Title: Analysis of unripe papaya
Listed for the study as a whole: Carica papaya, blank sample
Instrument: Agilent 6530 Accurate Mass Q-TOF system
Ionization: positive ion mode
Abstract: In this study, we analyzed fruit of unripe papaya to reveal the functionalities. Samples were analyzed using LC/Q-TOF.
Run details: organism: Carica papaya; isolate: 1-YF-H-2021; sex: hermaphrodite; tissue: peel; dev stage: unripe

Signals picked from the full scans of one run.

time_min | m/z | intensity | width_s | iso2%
44.60 | 142.962 | 2.2e3 | 18 | -
44.62 | 143.962 | 1.4e3 | 3 | -
44.64 | 112.957 | 1.3e3 | 5 | -
44.64 | 246.863 | 1.3e3 | 4 | -
44.67 | 694.140 | 1.2e3 | 8 | -
44.67 | 142.965 | 1.3e3 | 2 | -
44.68 | 139.968 | 1.6e3 | 3 | -
44.68 | 115.932 | 1.3e3 | 2 | -
44.69 | 142.960 | 1.7e3 | 2 | -
44.70 | 98.013 | 1.6e3 | 18 | -
44.71 | 99.965 | 1.2e3 | 4 | -
44.72 | 142.963 | 1.7e3 | 1 | -
44.72 | 246.862 | 1.4e3 | 8 | -
44.73 | 172.964 | 1.4e3 | 3 | -
44.74 | 142.960 | 1.5e3 | 2 | -
44.74 | 112.957 | 1.2e3 | 3 | -
44.76 | 184.985 | 1.3e3 | 7 | -
44.77 | 114.981 | 1.4e3 | 13 | -
44.78 | 172.960 | 1.2e3 | 3 | -
44.79 | 159.969 | 1.2e3 | 3 | -
44.80 | 112.957 | 1.6e3 | 1 | -
44.82 | 97.933 | 1.2e3 | 4 | -
44.84 | 246.860 | 1.5e3 | 5 | -
44.84 | 139.969 | 1.4e3 | 6 | -
44.84 | 100.956 | 1.2e3 | 3 | -
44.89 | 100.932 | 1.7e3 | 7 | -
44.90 | 126.963 | 1.3e3 | 2 | -
44.90 | 112.959 | 1.2e3 | 5 | -
44.91 | 142.962 | 1.7e3 | 3 | -
44.92 | 172.962 | 1.4e3 | 4 | -
44.94 | 139.969 | 1.2e3 | 1 | -
